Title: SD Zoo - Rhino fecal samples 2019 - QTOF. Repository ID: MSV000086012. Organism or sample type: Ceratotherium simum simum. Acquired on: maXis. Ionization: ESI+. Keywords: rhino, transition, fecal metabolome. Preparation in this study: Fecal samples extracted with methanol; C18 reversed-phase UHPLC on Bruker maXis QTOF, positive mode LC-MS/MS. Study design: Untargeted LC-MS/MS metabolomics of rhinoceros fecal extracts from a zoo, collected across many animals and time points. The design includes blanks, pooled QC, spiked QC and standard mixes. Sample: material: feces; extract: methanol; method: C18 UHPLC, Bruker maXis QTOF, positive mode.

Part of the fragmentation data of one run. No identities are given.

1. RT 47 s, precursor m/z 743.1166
<peaks>
{105.069, 23}
{122.095, 20}
{383.064, 3}
{477.993, 3}
{540.006, 5}
{622.028, 100}
{623.029, 13}
{624.036, 4}
</peaks>

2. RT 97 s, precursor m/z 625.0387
<peaks>
{331.953, 1}
{351.960, 1}
{393.970, 3}
{413.976, 2}
{415.972, 1}
{455.988, 3}
{475.995, 2}
{477.988, 5}
{540.006, 12}
{541.010, 1}
{558.018, 4}
{622.028, 100}
{623.032, 19}
</peaks>

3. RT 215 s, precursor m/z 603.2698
<peaks>
{107.048, 4}
{163.037, 5}
{209.047, 7}
{211.096, 4}
{217.085, 5}
{221.086, 4}
{227.059, 31}
{228.062, 10}
{245.070, 37}
{263.081, 75}
{264.084, 9}
{281.091, 10}
{315.063, 4}
{322.064, 4}
{339.116, 5}
{345.131, 4}
{353.178, 4}
{373.094, 5}
{401.068, 5}
{413.188, 5}
{415.165, 100}
{416.168, 20}
{417.178, 5}
{419.159, 4}
{433.140, 5}
{433.187, 4}
</peaks>

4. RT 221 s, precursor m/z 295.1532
<peaks>
{103.055, 3}
{107.048, 7}
{108.056, 3}
{119.049, 8}
{123.039, 3}
{145.065, 5}
{145.103, 4}
{161.055, 4}
{167.083, 3}
{173.058, 14}
{179.086, 9}
{182.074, 4}
{193.101, 5}
{202.078, 3}
{207.080, 13}
{208.084, 4}
{210.065, 10}
{211.077, 6}
{219.079, 4}
{221.097, 37}
{222.100, 7}
{223.077, 10}
{225.091, 51}
{226.095, 5}
{231.082, 7}
{232.086, 4}
{239.107, 8}
{249.089, 53}
{250.094, 8}
{253.086, 7}
{263.081, 4}
{267.102, 100}
{268.104, 10}
{275.092, 4}
{277.087, 14}
{293.130, 5}
</peaks>

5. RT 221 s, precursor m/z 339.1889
<peaks>
{93.068, 4}
{96.080, 4}
{123.043, 4}
{124.074, 5}
{133.103, 4}
{136.075, 34}
{147.115, 5}
{159.081, 4}
{159.115, 5}
{163.031, 4}
{164.070, 100}
{165.073, 7}
{182.081, 12}
{295.093, 4}
{304.225, 6}
{323.124, 8}
{325.075, 5}
{337.169, 7}
</peaks>

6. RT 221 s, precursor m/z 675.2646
<peaks>
{107.048, 2}
{149.059, 5}
{237.090, 2}
{239.102, 2}
{249.093, 3}
{255.106, 2}
{267.103, 11}
{277.079, 2}
{283.096, 2}
{285.110, 6}
{295.097, 100}
{296.099, 10}
{297.125, 3}
{299.090, 2}
{313.107, 34}
{314.110, 5}
{317.151, 2}
{325.072, 2}
{325.110, 2}
{331.120, 5}
{332.118, 3}
{342.234, 2}
{343.084, 7}
{343.123, 13}
{344.118, 2}
{345.128, 2}
{347.108, 2}
{347.172, 2}
{348.143, 21}
{349.153, 3}
{350.092, 7}
{351.178, 2}
{353.101, 5}
{354.103, 2}
{369.065, 6}
{387.075, 13}
</peaks>

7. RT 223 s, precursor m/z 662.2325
<peaks>
{225.091, 1}
{249.091, 3}
{253.086, 3}
{267.102, 20}
{268.106, 4}
{277.087, 2}
{285.112, 3}
{295.097, 100}
{296.100, 19}
{297.103, 2}
{313.107, 10}
{314.108, 2}
</peaks>

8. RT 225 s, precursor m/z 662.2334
<peaks>
{150.052, 1}
{162.061, 1}
{249.095, 2}
{250.094, 1}
{253.087, 1}
{267.102, 23}
{268.106, 5}
{285.110, 4}
{295.097, 100}
{296.100, 21}
{297.102, 3}
{313.045, 1}
{313.107, 7}
{314.105, 2}
{331.126, 1}
{353.105, 2}
{375.091, 1}
{387.081, 1}
</peaks>

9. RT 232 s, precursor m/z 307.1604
<peaks>
{65.039, 2}
{68.049, 1}
{79.053, 1}
{80.049, 1}
{92.049, 17}
{93.054, 1}
{93.068, 2}
{97.065, 1}
{99.054, 2}
{102.088, 1}
{105.069, 2}
{107.085, 2}
{108.044, 50}
{110.058, 2}
{121.100, 2}
{122.062, 1}
{124.051, 1}
{125.061, 1}
{127.051, 6}
{131.085, 1}
{133.102, 2}
{141.054, 7}
{150.055, 2}
{154.061, 18}
{155.069, 8}
{156.011, 38}
{156.077, 100}
{157.048, 2}
{173.057, 10}
{189.017, 2}
{201.076, 2}
{207.036, 2}
{218.024, 6}
{230.081, 7}
{236.038, 1}
{245.102, 12}
</peaks>

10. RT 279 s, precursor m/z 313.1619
<peaks>
{67.054, 5}
{107.085, 8}
{109.100, 5}
{117.068, 5}
{122.029, 4}
{149.059, 6}
{165.052, 5}
{174.063, 5}
{177.088, 6}
{179.088, 6}
{182.073, 8}
{207.082, 6}
{253.087, 100}
{254.091, 14}
{254.130, 6}
{255.090, 5}
{267.100, 12}
{271.155, 5}
</peaks>

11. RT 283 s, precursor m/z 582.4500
<peaks>
{101.059, 5}
{114.096, 4}
{135.079, 5}
{142.124, 15}
{151.113, 4}
{179.069, 5}
{203.070, 5}
{207.141, 5}
{209.079, 5}
{254.226, 6}
{267.119, 5}
{272.234, 18}
{273.237, 6}
{279.107, 5}
{295.155, 4}
{317.166, 4}
{567.244, 5}
{579.349, 5}
{580.108, 4}
{582.451, 100}
</peaks>

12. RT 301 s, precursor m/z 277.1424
<peaks>
{91.055, 11}
{95.085, 7}
{167.088, 8}
{167.993, 7}
{177.072, 6}
{195.082, 10}
{204.068, 7}
{205.071, 12}
{215.085, 6}
{218.080, 12}
{219.063, 6}
{219.090, 13}
{223.082, 31}
{232.098, 14}
{233.062, 20}
{233.098, 6}
{234.069, 5}
{246.113, 5}
{250.065, 10}
{251.041, 5}
{251.073, 48}
{261.056, 100}
{262.060, 11}
{275.206, 5}
</peaks>

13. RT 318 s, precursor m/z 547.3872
<peaks>
{95.085, 2}
{114.108, 2}
{115.086, 3}
{123.043, 4}
{137.064, 2}
{143.119, 2}
{163.110, 2}
{179.088, 2}
{185.140, 3}
{237.109, 2}
{264.235, 2}
{265.232, 2}
{283.102, 2}
{291.244, 3}
{306.255, 6}
{309.259, 6}
{310.240, 35}
{311.241, 7}
{327.269, 4}
{334.250, 18}
{335.257, 6}
{352.263, 6}
{353.263, 2}
{394.322, 3}
{397.319, 19}
{398.321, 7}
{544.381, 2}
{545.260, 3}
{545.348, 5}
{547.387, 100}
</peaks>

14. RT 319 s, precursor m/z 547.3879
<peaks>
{119.084, 4}
{123.040, 4}
{133.103, 4}
{159.112, 6}
{171.117, 5}
{188.097, 4}
{264.231, 5}
{307.261, 4}
{309.254, 6}
{310.236, 22}
{334.252, 12}
{335.260, 4}
{352.260, 4}
{380.288, 4}
{397.318, 17}
{545.350, 16}
{547.388, 100}
</peaks>

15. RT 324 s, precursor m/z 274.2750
<peaks>
{71.084, 5}
{86.060, 14}
{88.077, 9}
{100.076, 24}
{106.086, 9}
{254.250, 100}
{255.253, 24}
{256.266, 17}
{272.262, 20}
{274.275, 91}
</peaks>

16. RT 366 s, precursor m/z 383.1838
<peaks>
{133.099, 6}
{135.118, 6}
{147.116, 13}
{179.070, 5}
{381.251, 7}
{383.188, 100}
</peaks>

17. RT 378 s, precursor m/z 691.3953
<peaks>
{123.042, 6}
{237.111, 7}
{355.087, 5}
{366.159, 7}
{407.187, 6}
{506.251, 6}
{619.335, 18}
{620.340, 8}
{657.276, 6}
{688.450, 5}
{689.353, 7}
{689.460, 5}
{691.393, 100}
</peaks>

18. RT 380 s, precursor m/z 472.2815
<peaks>
{81.068, 7}
{95.085, 7}
{98.984, 10}
{107.085, 4}
{109.098, 8}
{119.088, 4}
{121.100, 5}
{123.081, 5}
{133.102, 6}
{135.116, 4}
{137.096, 4}
{145.102, 4}
{155.012, 9}
{157.104, 4}
{159.117, 7}
{161.137, 4}
{173.022, 11}
{173.134, 4}
{175.147, 6}
{185.103, 4}
{189.164, 4}
{203.145, 3}
{233.158, 5}
{243.181, 5}
{299.261, 100}
{300.264, 23}
{301.267, 5}
{327.233, 3}
{331.219, 7}
{391.184, 11}
{409.198, 11}
{411.193, 3}
{427.202, 4}
{455.350, 4}
{469.292, 4}
{470.259, 5}
</peaks>

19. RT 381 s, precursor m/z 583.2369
<peaks>
{123.041, 9}
{123.081, 5}
{137.056, 5}
{163.041, 6}
{181.050, 13}
{192.043, 5}
{193.052, 5}
{193.086, 5}
{195.066, 13}
{207.066, 75}
{208.068, 5}
{221.083, 54}
{235.062, 100}
{236.062, 17}
{249.076, 57}
{250.082, 9}
{275.136, 5}
{281.123, 9}
{545.271, 5}
{580.289, 7}
{581.289, 5}
{581.347, 5}
</peaks>

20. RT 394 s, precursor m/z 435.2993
<peaks>
{83.048, 3}
{83.087, 3}
{85.068, 1}
{89.059, 18}
{99.043, 1}
{101.095, 10}
{107.070, 7}
{111.044, 15}
{112.045, 1}
{113.059, 4}
{121.102, 1}
{127.077, 5}
{137.059, 3}
{139.075, 3}
{145.123, 14}
{146.131, 1}
{147.111, 1}
{155.071, 100}
{156.074, 10}
{157.087, 22}
{158.094, 1}
{163.134, 16}
{164.134, 2}
{173.081, 14}
{173.133, 2}
{174.085, 2}
{201.105, 1}
{217.109, 9}
{218.119, 1}
{229.147, 1}
{237.128, 1}
{255.160, 2}
{261.135, 6}
{262.137, 1}
{273.224, 2}
{317.197, 6}
</peaks>

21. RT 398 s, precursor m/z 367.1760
<peaks>
{121.064, 5}
{121.105, 4}
{123.042, 5}
{123.118, 4}
{165.091, 6}
{237.115, 7}
{282.284, 10}
{309.168, 5}
{347.260, 17}
{348.264, 6}
{349.269, 4}
{365.134, 4}
{365.164, 4}
{365.272, 100}
</peaks>

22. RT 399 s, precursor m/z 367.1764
<peaks>
{107.087, 6}
{139.005, 7}
{151.070, 6}
{165.092, 14}
{177.092, 6}
{179.071, 7}
{193.082, 7}
{194.133, 7}
{197.078, 5}
{237.113, 16}
{249.110, 6}
{282.278, 11}
{347.260, 35}
{365.145, 5}
{365.272, 100}
</peaks>

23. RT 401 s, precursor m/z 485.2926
<peaks>
{71.085, 4}
{81.071, 4}
{93.070, 4}
{95.084, 10}
{98.981, 4}
{109.101, 4}
{121.097, 5}
{125.093, 5}
{135.081, 6}
{135.116, 4}
{139.079, 4}
{155.010, 15}
{159.118, 4}
{173.023, 8}
{181.086, 8}
{243.144, 4}
{313.213, 5}
{313.277, 100}
{314.280, 22}
{315.280, 4}
{321.243, 4}
{483.315, 6}
</peaks>

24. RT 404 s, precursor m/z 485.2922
<peaks>
{71.085, 2}
{85.103, 3}
{95.085, 2}
{98.984, 5}
{109.102, 4}
{123.043, 2}
{123.080, 2}
{123.118, 3}
{135.116, 2}
{137.098, 1}
{155.011, 11}
{159.121, 1}
{165.089, 2}
{173.020, 5}
{181.087, 2}
{209.078, 1}
{223.099, 2}
{237.109, 1}
{239.238, 2}
{247.058, 2}
{257.249, 2}
{313.226, 2}
{313.276, 100}
{314.279, 23}
{315.281, 3}
{399.221, 2}
{419.185, 2}
{483.349, 3}
</peaks>

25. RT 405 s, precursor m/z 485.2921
<peaks>
{71.087, 2}
{85.100, 2}
{95.086, 6}
{98.984, 9}
{109.102, 9}
{123.043, 2}
{123.118, 3}
{135.115, 3}
{149.132, 3}
{151.077, 2}
{155.012, 16}
{165.090, 2}
{167.996, 2}
{173.022, 3}
{181.089, 2}
{193.084, 3}
{229.046, 2}
{237.110, 4}
{239.238, 3}
{267.136, 2}
{313.276, 100}
{314.279, 20}
{315.283, 2}
{371.169, 3}
{419.178, 2}
{467.318, 2}
{483.335, 3}
</peaks>

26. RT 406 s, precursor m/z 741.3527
<peaks>
{165.088, 3}
{181.087, 3}
{239.089, 3}
{247.209, 3}
{267.129, 3}
{311.152, 3}
{411.213, 3}
{421.234, 3}
{709.584, 3}
{739.507, 3}
{739.536, 4}
{741.354, 100}
</peaks>

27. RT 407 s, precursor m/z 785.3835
<peaks>
{209.082, 2}
{291.231, 2}
{295.157, 4}
{337.163, 2}
{367.210, 2}
{501.244, 2}
{705.481, 2}
{785.381, 100}
</peaks>

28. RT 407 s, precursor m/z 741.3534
<peaks>
{123.043, 4}
{151.072, 3}
{163.150, 4}
{165.090, 2}
{197.082, 3}
{247.202, 4}
{291.236, 3}
{482.501, 3}
{739.429, 3}
{739.475, 2}
{741.353, 100}
</peaks>

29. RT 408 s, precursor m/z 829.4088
<peaks>
{144.073, 2}
{181.082, 3}
{187.149, 2}
{237.110, 2}
{251.126, 2}
{729.427, 2}
{829.406, 100}
</peaks>

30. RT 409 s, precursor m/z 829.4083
<peaks>
{133.087, 4}
{149.134, 2}
{177.115, 2}
{181.084, 1}
{247.213, 2}
{267.118, 2}
{291.238, 2}
{339.153, 1}
{353.203, 2}
{727.471, 1}
{728.465, 2}
{793.485, 3}
{827.486, 2}
{829.410, 100}
</peaks>

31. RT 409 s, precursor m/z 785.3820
<peaks>
{89.059, 3}
{133.088, 3}
{177.112, 3}
{181.080, 2}
{209.079, 2}
{269.074, 3}
{291.233, 2}
{295.156, 3}
{311.148, 2}
{383.205, 2}
{749.451, 6}
{750.004, 2}
{756.889, 2}
{785.381, 100}
</peaks>

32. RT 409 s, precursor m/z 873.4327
<peaks>
{71.089, 2}
{123.081, 2}
{131.071, 2}
{133.086, 4}
{147.082, 2}
{177.111, 2}
{291.234, 3}
{387.198, 2}
{565.991, 2}
{753.484, 2}
{873.432, 100}
</peaks>

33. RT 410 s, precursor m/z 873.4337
<peaks>
{89.060, 3}
{119.089, 3}
{175.095, 3}
{191.067, 2}
{223.096, 4}
{291.233, 3}
{295.155, 2}
{640.035, 3}
{670.436, 2}
{771.480, 3}
{837.514, 2}
{838.010, 3}
{873.433, 100}
</peaks>

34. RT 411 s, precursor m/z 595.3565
<peaks>
{89.059, 10}
{121.064, 8}
{133.087, 8}
{144.081, 4}
{149.134, 6}
{166.090, 6}
{177.118, 10}
{181.084, 5}
{197.092, 5}
{240.113, 5}
{247.206, 6}
{271.157, 4}
{287.150, 5}
{323.153, 5}
{335.146, 6}
{359.219, 6}
{407.209, 7}
{408.220, 7}
{551.332, 9}
{551.845, 15}
{552.337, 5}
{557.317, 4}
{565.999, 12}
{566.339, 12}
{566.662, 4}
{573.323, 5}
{577.244, 7}
{593.369, 11}
{595.352, 100}
</peaks>

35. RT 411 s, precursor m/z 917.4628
<peaks>
{89.058, 6}
{133.088, 7}
{291.234, 5}
{413.208, 3}
{816.517, 5}
{881.531, 3}
{915.568, 3}
{917.462, 100}
</peaks>

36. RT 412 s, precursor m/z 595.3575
<peaks>
{71.086, 4}
{89.061, 5}
{102.067, 3}
{121.066, 12}
{125.095, 5}
{133.086, 9}
{137.055, 3}
{165.089, 4}
{166.091, 6}
{173.135, 4}
{177.115, 9}
{221.137, 3}
{233.069, 5}
{235.131, 4}
{247.209, 4}
{251.087, 4}
{277.144, 4}
{291.233, 4}
{407.196, 4}
{451.235, 6}
{495.262, 7}
{551.330, 9}
{551.833, 4}
{566.010, 8}
{566.339, 12}
{566.675, 11}
{567.260, 3}
{593.365, 16}
{593.678, 9}
{595.354, 100}
</peaks>

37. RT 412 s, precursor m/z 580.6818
<peaks>
{89.062, 4}
{121.066, 10}
{124.082, 5}
{133.086, 22}
{144.080, 6}
{149.099, 6}
{166.091, 6}
{168.106, 4}
{177.113, 9}
{286.053, 5}
{287.060, 11}
{293.139, 5}
{419.233, 5}
{451.236, 9}
{529.319, 13}
{529.820, 8}
{530.328, 8}
{539.276, 4}
{551.328, 11}
{551.665, 5}
{551.988, 4}
{561.251, 6}
{577.790, 5}
{578.680, 6}
{579.006, 12}
{580.679, 100}
</peaks>

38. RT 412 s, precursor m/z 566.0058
<peaks>
{87.044, 5}
{89.060, 12}
{121.063, 6}
{124.080, 4}
{133.086, 14}
{144.079, 7}
{166.088, 5}
{207.065, 4}
{247.206, 4}
{287.152, 5}
{363.186, 6}
{407.205, 6}
{451.235, 8}
{495.265, 13}
{529.320, 7}
{529.829, 4}
{536.652, 6}
{536.990, 5}
{537.320, 8}
{564.008, 6}
{564.330, 9}
{566.004, 100}
</peaks>

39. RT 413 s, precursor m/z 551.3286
<peaks>
{73.028, 4}
{89.058, 4}
{97.065, 5}
{121.065, 3}
{124.085, 5}
{133.087, 13}
{144.078, 4}
{237.110, 5}
{247.209, 6}
{277.097, 3}
{295.154, 3}
{363.185, 4}
{407.207, 7}
{451.236, 3}
{495.262, 7}
{521.975, 8}
{522.275, 4}
{522.313, 5}
{522.650, 5}
{523.281, 16}
{524.269, 6}
{525.288, 5}
{549.330, 19}
{549.652, 9}
{551.329, 100}
</peaks>

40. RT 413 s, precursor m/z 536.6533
<peaks>
{73.028, 5}
{89.061, 9}
{121.067, 15}
{133.087, 16}
{135.117, 4}
{144.079, 7}
{167.040, 10}
{177.111, 6}
{193.051, 16}
{197.080, 6}
{199.100, 5}
{221.047, 25}
{277.106, 4}
{291.240, 5}
{359.207, 6}
{407.216, 7}
{451.237, 10}
{463.252, 8}
{507.288, 7}
{525.301, 5}
{534.648, 19}
{534.980, 14}
{536.651, 100}
</peaks>
